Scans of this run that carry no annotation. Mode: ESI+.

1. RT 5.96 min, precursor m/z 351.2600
74.9075[45]; 105.0797[52]; 117.0760[43]; 119.0865[79]; 121.0971[62]; 135.0352[48]; 147.1157[65]; 155.0948[43]; 159.1162[100]; 163.1508[43]; 171.1243[43]; 176.1525[42]; 179.1468[44]; 183.0653[42]; 185.1358[46]; 186.1400[43]; 275.8511[43]; 296.0415[46]

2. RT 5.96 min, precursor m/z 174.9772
104.9838[36]; 120.9450[25]; 122.9429[26]; 132.1528[5]; 138.9520[100]; 156.9644[36]; 159.1262[24]; 160.0968[38]; 174.9733[36]

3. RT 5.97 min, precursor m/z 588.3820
101.9733[18]; 104.1090[19]; 106.0490[15]; 127.0774[21]; 133.0765[15]; 184.0746[100]; 185.0761[16]; 278.1765[19]; 320.2571[27]; 356.8867[16]; 388.2825[16]; 405.3016[16]; 409.2419[18]; 415.9001[18]; 418.8399[16]; 424.2585[19]; 545.1402[16]; 569.2305[16]

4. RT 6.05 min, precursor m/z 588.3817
90.1173[15]; 104.1065[22]; 181.9972[15]; 184.0740[100]; 185.0771[13]; 233.0914[23]; 258.1107[13]; 262.2412[13]; 293.1335[13]; 320.2561[29]; 321.2602[19]; 335.1778[12]; 365.1561[13]; 452.4818[13]; 481.1306[18]; 509.9573[15]; 543.2025[13]; 570.3508[18]

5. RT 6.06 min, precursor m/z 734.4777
176.9976[6]; 222.1306[6]; 280.2649[6]; 320.2514[5]; 349.0037[6]; 349.2528[5]; 387.0860[5]; 402.2089[6]; 416.2439[5]; 436.0046[7]; 437.1915[100]; 438.1987[37]; 438.2684[5]; 439.1953[13]; 440.1938[8]; 453.1933[6]; 501.9259[6]; 536.2850[5]

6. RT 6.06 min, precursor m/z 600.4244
104.1095[16]; 135.0764[17]; 149.0957[17]; 163.1122[15]; 167.0657[15]; 223.1165[15]; 249.1051[17]; 275.0377[20]; 283.9716[16]; 305.1711[17]; 371.3127[15]; 419.2338[16]; 446.8054[15]; 491.2108[24]; 514.3579[19]; 514.8952[17]; 582.3981[100]; 583.4046[21]

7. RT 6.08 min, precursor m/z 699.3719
96.0443[27]; 97.1004[23]; 131.0837[20]; 145.0983[22]; 161.1380[37]; 280.2608[20]; 286.2198[22]; 365.0723[23]; 437.1883[100]; 438.1950[26]; 453.1678[25]; 513.4644[21]; 520.7420[25]; 524.0035[21]; 537.2809[22]; 662.6984[21]; 688.0157[19]; 697.4396[20]

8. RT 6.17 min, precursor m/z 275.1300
111.0207[52]; 111.9917[39]; 121.1025[41]; 131.0005[100]; 143.0060[41]; 145.1057[40]; 147.0325[45]; 156.0379[41]; 168.9570[39]; 170.9471[39]; 177.1594[44]; 204.9742[50]; 216.9379[61]; 230.9407[40]; 231.9278[50]; 234.9496[38]; 244.9295[43]; 273.1612[53]

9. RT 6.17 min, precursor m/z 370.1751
105.0673[44]; 140.1453[29]; 156.0367[29]; 168.0372[25]; 177.1621[29]; 187.0368[31]; 189.1633[25]; 191.0265[26]; 208.1133[68]; 217.0523[29]; 219.0596[31]; 228.0546[29]; 233.9783[28]; 237.0265[26]; 289.1370[100]; 304.2683[25]; 316.0204[31]; 368.3928[29]

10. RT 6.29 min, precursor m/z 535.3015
104.1075[100]; 167.0737[39]; 198.0833[43]; 217.0025[43]; 223.0784[45]; 243.1946[43]; 292.1434[49]; 309.1308[39]; 319.0102[39]; 321.0932[43]; 324.1964[38]; 341.1148[36]; 393.1999[39]; 407.0621[48]; 421.1971[37]; 457.1943[36]; 472.9504[42]; 501.2539[43]

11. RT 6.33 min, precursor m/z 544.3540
83.9283[6]; 104.1086[38]; 117.0543[5]; 125.0000[12]; 137.1316[5]; 181.1581[5]; 184.0741[100]; 185.0745[16]; 203.1943[7]; 217.1109[6]; 256.1790[5]; 258.1096[5]; 263.0125[5]; 277.1845[6]; 279.1111[7]; 337.2683[7]; 451.9789[7]; 527.3254[5]

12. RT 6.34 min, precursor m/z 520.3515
104.1053[38]; 124.9969[33]; 164.0977[22]; 184.0717[100]; 202.1657[18]; 213.1641[18]; 234.0909[19]; 235.1275[18]; 287.9841[20]; 295.1891[22]; 337.2676[20]; 350.8658[25]; 388.2921[20]; 401.1964[20]; 404.1959[21]; 407.2949[39]; 413.2250[20]; 518.2753[20]

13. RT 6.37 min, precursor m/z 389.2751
109.1018[67]; 123.0839[67]; 135.0789[62]; 149.0257[100]; 156.0925[80]; 179.1411[71]; 193.0869[89]; 234.8802[64]; 241.0266[59]; 268.1370[64]; 277.1115[71]; 294.3141[73]; 304.2682[73]; 321.3925[88]; 331.2181[59]; 339.1507[59]; 350.2061[65]; 354.3788[59]

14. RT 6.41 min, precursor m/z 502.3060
119.0872[34]; 125.0949[33]; 133.1016[43]; 149.1300[41]; 294.1711[40]; 330.2702[39]; 359.8064[37]; 361.2746[100]; 372.3574[42]; 375.1548[34]; 389.2868[37]; 415.2993[40]; 441.3749[44]; 443.2480[41]; 457.2668[35]; 463.0690[40]; 467.3102[34]; 472.8034[37]

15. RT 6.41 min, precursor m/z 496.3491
82.8705[15]; 104.1026[11]; 156.0317[12]; 169.0864[11]; 183.1433[12]; 184.0732[100]; 199.1436[11]; 201.0778[12]; 236.1490[12]; 238.1648[11]; 257.1038[11]; 279.1931[15]; 288.1228[11]; 301.1243[11]; 312.0808[12]; 375.3206[11]; 393.2631[10]; 423.2216[10]

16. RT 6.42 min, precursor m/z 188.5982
103.0533[29]; 105.0021[39]; 111.9833[31]; 116.9338[26]; 116.9531[31]; 117.0651[32]; 130.9656[36]; 145.0195[43]; 147.0801[100]; 153.9566[58]; 156.0792[44]; 163.9766[30]; 165.0859[28]; 171.1111[33]; 173.0955[34]; 182.0271[45]; 183.1190[29]; 187.0260[37]

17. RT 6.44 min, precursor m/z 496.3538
104.1056[12]; 109.0998[12]; 133.0993[13]; 158.9604[13]; 159.0306[14]; 184.0739[100]; 201.1653[16]; 243.2039[12]; 251.1296[14]; 260.1990[12]; 285.1204[13]; 308.1098[15]; 335.1502[12]; 379.1087[12]; 381.2625[14]; 395.4408[16]; 434.3572[14]; 460.1953[12]

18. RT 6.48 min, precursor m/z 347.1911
105.0510[37]; 119.0829[38]; 120.0841[37]; 123.0818[63]; 128.0641[38]; 140.0629[44]; 150.0136[42]; 153.1280[43]; 163.1471[42]; 165.1243[41]; 179.1461[100]; 200.9237[35]; 221.0497[35]; 225.1582[34]; 257.8991[48]; 304.2755[41]; 316.9554[36]; 330.1508[38]

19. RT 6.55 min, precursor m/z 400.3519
95.0910[43]; 108.0918[35]; 109.0977[38]; 111.0480[34]; 111.0773[33]; 111.1172[35]; 148.1132[38]; 160.0361[40]; 185.1336[37]; 187.0885[45]; 240.0974[35]; 259.1020[34]; 287.1469[39]; 289.1588[100]; 295.1889[35]; 306.1458[34]; 306.1702[36]; 307.1670[35]

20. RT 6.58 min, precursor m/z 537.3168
97.0672[67]; 131.0429[68]; 185.0469[72]; 185.2175[72]; 193.0841[70]; 196.0881[72]; 240.0696[85]; 245.9646[100]; 269.2083[100]; 271.0815[68]; 272.1154[80]; 273.1170[70]; 275.1271[73]; 283.1173[72]; 387.2431[97]; 402.7564[85]; 520.0299[68]; 535.3439[75]

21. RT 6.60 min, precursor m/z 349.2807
70.0302[49]; 95.0852[41]; 97.1045[41]; 107.0638[49]; 109.0686[45]; 123.0778[56]; 124.0087[44]; 145.1009[44]; 147.0325[43]; 153.0244[42]; 177.0879[43]; 179.1437[100]; 209.0692[42]; 241.9298[40]; 265.8639[46]; 293.2145[97]; 294.2084[40]; 311.8943[40]

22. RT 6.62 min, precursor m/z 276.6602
104.1085[57]; 119.0872[60]; 124.9903[59]; 136.9266[66]; 154.0825[59]; 157.0191[54]; 160.0790[91]; 164.1538[71]; 166.1643[61]; 171.0851[64]; 197.1180[100]; 198.9301[66]; 200.9295[63]; 215.1243[59]; 218.9448[69]; 224.1248[99]; 251.1453[57]; 271.0490[56]

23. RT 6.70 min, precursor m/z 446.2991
104.1041[73]; 121.0960[86]; 137.0920[90]; 139.0331[80]; 159.1135[86]; 167.0302[81]; 167.1329[75]; 208.9772[75]; 209.9999[100]; 218.1181[80]; 219.0185[90]; 303.3249[80]; 333.2718[73]; 398.2762[73]; 401.8267[73]; 404.9927[76]; 405.2247[75]; 423.2277[88]

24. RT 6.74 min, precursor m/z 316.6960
85.0646[75]; 91.0079[69]; 112.9904[68]; 113.0581[68]; 131.0865[68]; 154.9437[66]; 192.9601[100]; 236.9871[68]; 243.2167[77]; 245.8684[72]; 250.1500[68]; 252.9120[82]; 256.1540[77]; 260.7364[88]; 270.1653[68]; 273.0124[71]; 298.2614[82]; 304.7794[71]

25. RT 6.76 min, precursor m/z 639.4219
104.1077[66]; 133.0879[52]; 267.1593[55]; 320.2594[49]; 333.3483[55]; 341.2143[52]; 371.1449[58]; 408.8231[56]; 417.6837[61]; 423.2258[62]; 450.2504[66]; 471.7957[65]; 497.7534[52]; 501.3656[58]; 504.3432[100]; 505.7738[57]; 523.3311[79]; 595.2360[81]

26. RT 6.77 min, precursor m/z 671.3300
104.1058[19]; 137.0525[16]; 267.0175[19]; 283.0208[100]; 284.0202[29]; 357.0558[25]; 382.1688[17]; 387.2045[16]; 389.2666[21]; 389.3040[27]; 389.4715[17]; 390.3101[27]; 460.7977[19]; 464.0591[21]; 491.2481[29]; 504.3460[20]; 556.2465[17]; 669.4132[35]

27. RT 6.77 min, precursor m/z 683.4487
104.1059[63]; 111.1152[42]; 176.1412[49]; 261.1086[60]; 320.1098[41]; 345.1927[42]; 361.2857[42]; 385.1511[44]; 415.2021[41]; 446.2950[49]; 501.3388[80]; 504.3427[51]; 512.8257[49]; 525.2243[100]; 550.2823[40]; 631.1144[41]; 676.3010[42]; 680.4853[50]

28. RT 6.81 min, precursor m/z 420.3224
105.0673[49]; 111.1152[53]; 123.0818[54]; 133.0603[53]; 135.9339[56]; 137.0990[53]; 168.0579[51]; 177.1303[56]; 222.0243[66]; 235.1336[56]; 262.2545[49]; 266.2600[52]; 269.8248[54]; 285.1372[55]; 290.2414[52]; 375.2163[51]; 388.2785[100]; 390.2808[55]

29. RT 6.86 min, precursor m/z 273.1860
99.0427[63]; 104.1059[69]; 119.0114[68]; 125.0284[63]; 148.9553[69]; 156.8573[63]; 177.1360[68]; 180.9844[58]; 186.0858[58]; 192.0130[65]; 192.1730[62]; 194.9893[70]; 198.9951[68]; 212.0734[62]; 216.9422[100]; 220.1160[72]; 227.1069[65]; 255.0245[70]

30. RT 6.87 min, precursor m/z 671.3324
176.9903[14]; 184.0749[19]; 199.0708[17]; 203.0513[18]; 223.0995[13]; 251.1237[18]; 265.0092[35]; 283.0209[100]; 357.0591[24]; 365.1422[12]; 389.3010[38]; 429.2948[19]; 491.2525[95]; 492.2611[29]; 493.2456[18]; 507.2249[18]; 509.2615[23]; 510.2717[13]

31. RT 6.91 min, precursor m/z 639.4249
191.1038[74]; 200.1420[83]; 313.2635[74]; 347.2704[83]; 350.2848[85]; 353.1440[87]; 361.2729[100]; 362.8635[81]; 364.9289[81]; 365.1391[98]; 367.1641[94]; 368.1754[89]; 372.2385[91]; 376.2451[87]; 387.0244[79]; 450.0350[77]; 457.2244[94]; 610.4365[75]

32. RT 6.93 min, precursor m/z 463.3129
134.0908[45]; 139.1152[54]; 168.0768[100]; 173.0746[61]; 189.1497[44]; 194.1117[47]; 241.1010[51]; 266.1302[60]; 273.1666[81]; 283.8347[44]; 310.3112[44]; 331.1497[47]; 337.1610[67]; 350.1506[51]; 405.2291[96]; 440.2508[57]; 460.3339[45]; 461.2905[66]

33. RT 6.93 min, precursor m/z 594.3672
104.1069[52]; 123.1216[30]; 134.0908[35]; 149.0498[38]; 231.2071[36]; 306.9825[31]; 324.2322[34]; 383.1381[35]; 389.3047[52]; 394.4283[36]; 449.2793[30]; 484.3501[38]; 509.2565[36]; 512.3875[37]; 522.6981[31]; 533.1934[32]; 535.2816[100]; 536.2786[31]

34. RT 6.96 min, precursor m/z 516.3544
104.1069[69]; 118.1249[27]; 146.9849[22]; 205.0331[27]; 210.0174[22]; 228.9702[22]; 235.1339[26]; 286.3083[22]; 337.1165[21]; 341.3688[21]; 344.0327[25]; 365.1534[21]; 413.2457[22]; 454.3013[22]; 457.2658[100]; 458.2711[25]; 460.2890[24]; 500.3591[21]

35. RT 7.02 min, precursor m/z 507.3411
104.1057[100]; 121.1005[30]; 152.9483[29]; 155.1246[29]; 214.0632[31]; 248.9017[28]; 270.3125[29]; 293.1682[31]; 336.7913[31]; 353.9862[32]; 371.2639[31]; 377.1585[32]; 433.2301[32]; 445.2658[30]; 487.3117[32]; 504.2845[32]; 504.3678[34]; 505.3359[70]

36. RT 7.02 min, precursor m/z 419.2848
139.8746[62]; 144.0649[58]; 161.0325[72]; 182.0810[65]; 193.0900[81]; 194.0786[62]; 221.0854[64]; 226.9928[88]; 235.1522[62]; 243.9758[64]; 256.9253[64]; 261.1183[58]; 279.0902[76]; 282.8634[72]; 294.1467[70]; 305.1616[72]; 374.3036[100]; 382.6672[59]

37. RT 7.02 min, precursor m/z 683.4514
232.8960[61]; 286.3122[67]; 309.1311[61]; 361.2427[77]; 375.2476[73]; 385.2646[61]; 408.2761[67]; 416.2249[61]; 417.2650[100]; 417.3016[69]; 424.2872[72]; 427.1659[77]; 463.1079[80]; 469.0892[77]; 495.1416[70]; 506.8668[67]; 513.1865[78]; 582.9213[75]

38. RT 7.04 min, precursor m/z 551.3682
177.0692[42]; 182.0886[39]; 184.0759[100]; 196.0935[46]; 207.0307[39]; 223.1315[49]; 277.3134[50]; 279.1649[50]; 288.9303[41]; 306.1909[39]; 307.2331[52]; 343.9802[41]; 375.3238[46]; 375.9487[41]; 379.7711[50]; 398.2314[41]; 421.8667[39]; 461.2569[50]

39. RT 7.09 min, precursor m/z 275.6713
108.9106[18]; 110.1020[17]; 124.9902[18]; 125.9555[18]; 127.0367[19]; 128.0415[17]; 149.0236[100]; 168.9336[22]; 174.0708[22]; 179.0585[18]; 206.9650[20]; 209.0720[18]; 213.9639[28]; 216.9442[18]; 219.9855[16]; 232.9290[21]; 242.1154[18]; 273.1630[41]

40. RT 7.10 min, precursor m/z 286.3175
111.1150[55]; 114.1418[78]; 124.9982[95]; 136.9370[57]; 138.0606[56]; 147.9653[62]; 150.0279[53]; 154.0675[53]; 156.8916[64]; 162.9420[100]; 172.1157[65]; 175.0252[56]; 185.1198[62]; 190.1717[55]; 226.9142[53]; 239.0898[58]; 244.9354[77]; 284.3168[82]

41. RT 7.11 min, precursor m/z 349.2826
109.0646[36]; 109.1013[21]; 123.0811[36]; 129.0704[19]; 137.0965[18]; 147.1192[19]; 149.1359[21]; 179.1440[100]; 187.0094[23]; 191.1721[19]; 211.1837[20]; 231.1643[19]; 234.2063[20]; 267.1209[19]; 267.8892[23]; 293.2076[42]; 293.6996[20]; 331.2693[19]

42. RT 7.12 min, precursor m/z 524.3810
104.1078[28]; 141.0513[8]; 145.0504[7]; 155.0110[10]; 173.1607[7]; 184.0737[100]; 185.0830[10]; 236.1445[7]; 243.8029[8]; 258.1128[13]; 301.1341[11]; 341.3015[30]; 342.3040[11]; 354.2961[16]; 355.2994[11]; 363.6554[7]; 409.2649[11]; 477.2357[7]

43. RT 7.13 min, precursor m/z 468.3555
142.0288[35]; 155.0090[45]; 207.0683[41]; 225.1193[32]; 226.1747[31]; 229.1567[32]; 237.1369[31]; 260.1284[31]; 282.1707[34]; 294.3157[100]; 295.3240[55]; 312.3271[51]; 320.7830[32]; 331.4105[43]; 366.1448[33]; 381.1460[40]; 402.1618[32]; 423.3116[40]

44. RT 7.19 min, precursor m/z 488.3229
120.9626[12]; 139.0726[9]; 145.9958[15]; 147.1746[9]; 176.9928[53]; 195.0031[20]; 195.9971[10]; 223.0926[9]; 335.2213[9]; 365.2980[13]; 367.3161[23]; 405.2319[9]; 429.2857[16]; 445.2653[100]; 445.3312[11]; 446.2724[24]; 447.2825[98]; 448.2870[12]

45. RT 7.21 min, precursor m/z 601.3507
95.0871[13]; 98.9850[13]; 139.1503[11]; 155.0092[22]; 173.0216[13]; 237.1643[11]; 243.0361[17]; 321.1821[13]; 331.2230[16]; 335.0823[19]; 335.2438[11]; 341.3054[100]; 341.4197[12]; 342.3064[32]; 361.2837[12]; 417.3352[15]; 514.3134[13]; 572.3229[12]

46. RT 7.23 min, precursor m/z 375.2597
108.8984[75]; 109.0626[90]; 123.0776[81]; 140.0418[70]; 179.1481[73]; 197.1350[92]; 229.9410[68]; 265.1800[71]; 278.3161[73]; 283.1247[78]; 293.2163[76]; 307.1707[73]; 317.1946[85]; 325.1574[63]; 328.9155[100]; 336.9193[64]; 357.2297[70]; 373.2370[73]

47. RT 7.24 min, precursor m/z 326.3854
93.0700[26]; 118.0039[33]; 156.1725[26]; 158.1936[41]; 159.1162[26]; 164.0699[35]; 167.1074[30]; 183.1004[31]; 184.2049[29]; 186.2224[100]; 187.2278[36]; 213.1238[27]; 219.0924[26]; 236.8890[27]; 264.1762[36]; 286.3083[26]; 287.3061[30]; 298.1136[27]

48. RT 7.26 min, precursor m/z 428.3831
135.1092[19]; 169.0295[21]; 171.0331[18]; 184.0700[18]; 193.1313[18]; 194.0591[17]; 194.0923[16]; 207.0970[19]; 208.0978[16]; 242.8100[20]; 245.9899[17]; 311.2942[100]; 312.2969[23]; 315.1959[33]; 324.3216[31]; 368.2632[18]; 425.3740[18]; 428.3805[23]

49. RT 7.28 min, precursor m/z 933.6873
302.2049[11]; 423.2930[18]; 425.2993[33]; 436.2670[15]; 448.3105[21]; 450.3299[11]; 466.3250[100]; 466.5141[11]; 467.3298[33]; 468.3451[87]; 469.3371[52]; 469.3915[12]; 490.3363[12]; 582.2936[12]; 586.2357[11]; 673.7248[14]; 761.3591[13]; 848.5017[12]

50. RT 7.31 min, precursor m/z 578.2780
98.9865[23]; 184.0735[23]; 216.0653[51]; 292.2917[25]; 294.3154[31]; 302.2233[30]; 328.7019[25]; 372.2259[100]; 373.2285[32]; 374.2234[97]; 392.2242[37]; 403.2239[29]; 449.2454[23]; 494.3394[26]; 497.4774[23]; 528.2106[27]; 575.4077[48]; 576.4125[49]

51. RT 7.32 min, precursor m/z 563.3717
151.1123[6]; 197.1484[8]; 237.0072[6]; 271.1566[6]; 291.1707[7]; 292.6792[6]; 293.1721[100]; 294.1767[21]; 295.1761[12]; 317.0681[7]; 349.2666[7]; 356.1078[7]; 395.2778[6]; 397.1993[6]; 443.2492[6]; 484.3185[6]; 501.3421[7]; 563.3686[7]

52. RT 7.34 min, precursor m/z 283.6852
104.1062[64]; 113.0579[59]; 123.1224[58]; 136.9312[64]; 138.0958[58]; 139.0306[59]; 158.9301[73]; 159.1234[100]; 166.0846[66]; 172.9461[59]; 179.0026[55]; 184.0701[72]; 203.1176[62]; 208.8591[55]; 217.7682[58]; 218.0473[58]; 268.2965[57]; 279.0863[59]

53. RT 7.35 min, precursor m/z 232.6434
126.9605[19]; 131.0042[21]; 137.0593[21]; 166.0806[44]; 169.0216[21]; 171.0361[23]; 175.0886[19]; 184.0921[72]; 192.0760[23]; 193.0989[100]; 194.1004[20]; 194.1975[25]; 200.0994[32]; 203.1238[19]; 212.1221[42]; 221.1306[61]; 227.0950[70]; 230.1380[21]

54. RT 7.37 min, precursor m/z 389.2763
60.0273[88]; 118.0869[75]; 135.1113[92]; 145.1033[83]; 149.0202[80]; 150.0305[73]; 177.0878[88]; 179.1438[83]; 194.1115[78]; 203.0127[85]; 212.0641[86]; 276.1151[93]; 282.7826[83]; 295.1855[98]; 307.0484[95]; 349.2734[97]; 371.2479[76]; 386.2841[100]

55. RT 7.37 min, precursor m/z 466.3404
119.0871[11]; 142.0246[17]; 149.1347[13]; 153.0539[9]; 185.1092[9]; 192.1477[9]; 214.0396[8]; 215.1416[8]; 277.1744[9]; 294.3144[100]; 295.3185[48]; 312.3288[34]; 349.2570[14]; 387.2195[8]; 392.6945[10]; 401.2600[13]; 464.2709[12]; 464.3033[14]

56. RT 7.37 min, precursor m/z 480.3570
72.0329[14]; 97.1124[15]; 98.0994[16]; 104.1061[47]; 133.1061[13]; 141.1602[13]; 155.0085[23]; 161.0918[13]; 177.0931[13]; 276.7372[19]; 308.2423[14]; 308.3294[100]; 309.3307[48]; 314.3066[13]; 326.3375[38]; 363.3256[14]; 405.2087[15]; 448.3217[15]

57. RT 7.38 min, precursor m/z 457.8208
89.0343[39]; 104.1067[64]; 125.0625[38]; 171.1396[43]; 173.0849[42]; 217.0405[54]; 240.1005[50]; 274.1640[47]; 275.1773[42]; 291.3239[41]; 344.3563[39]; 349.2761[100]; 387.2148[56]; 388.2464[40]; 435.2782[39]; 448.8123[59]; 449.3015[61]; 449.3548[40]

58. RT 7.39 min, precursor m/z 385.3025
105.0713[67]; 107.0860[66]; 117.9323[65]; 138.0654[55]; 145.1105[67]; 148.1100[98]; 149.0982[58]; 176.1092[98]; 181.0482[59]; 185.0090[58]; 203.0750[67]; 211.0509[61]; 211.0885[61]; 273.9004[57]; 277.9470[54]; 293.2122[100]; 306.1771[55]; 345.2044[71]

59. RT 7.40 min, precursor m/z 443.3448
119.0827[85]; 121.0630[69]; 123.0773[75]; 135.1136[100]; 151.1100[89]; 156.1075[85]; 225.1101[75]; 239.0192[80]; 265.1989[93]; 275.1634[75]; 284.1732[73]; 293.1850[80]; 293.2157[82]; 332.0300[78]; 375.2893[76]; 383.3141[98]; 387.1883[73]; 390.2470[71]

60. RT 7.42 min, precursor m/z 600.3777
104.1037[20]; 105.1103[16]; 119.0851[18]; 195.0029[20]; 223.1588[16]; 238.0452[15]; 303.1345[15]; 307.1640[15]; 358.6560[15]; 369.2647[15]; 382.0988[15]; 451.2610[23]; 473.2984[100]; 474.3020[38]; 500.2922[16]; 532.3743[61]; 533.3707[20]; 534.3646[14]

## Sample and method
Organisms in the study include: Acropora, Porites
MS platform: maXis
Preparation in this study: Tissue discs extracted in 70% methanol/30% water; Bruker maXis qTOF, water-acetonitrile gradient with 0.1% formic acid, 0.5 ml/min, positive mode data-dependent MS/MS.
Sample: method: maXis qTOF positive mode; setting: Vostok island; extract: 70% methanol; transect sample: C; material: coral or algae tissue disc
Study: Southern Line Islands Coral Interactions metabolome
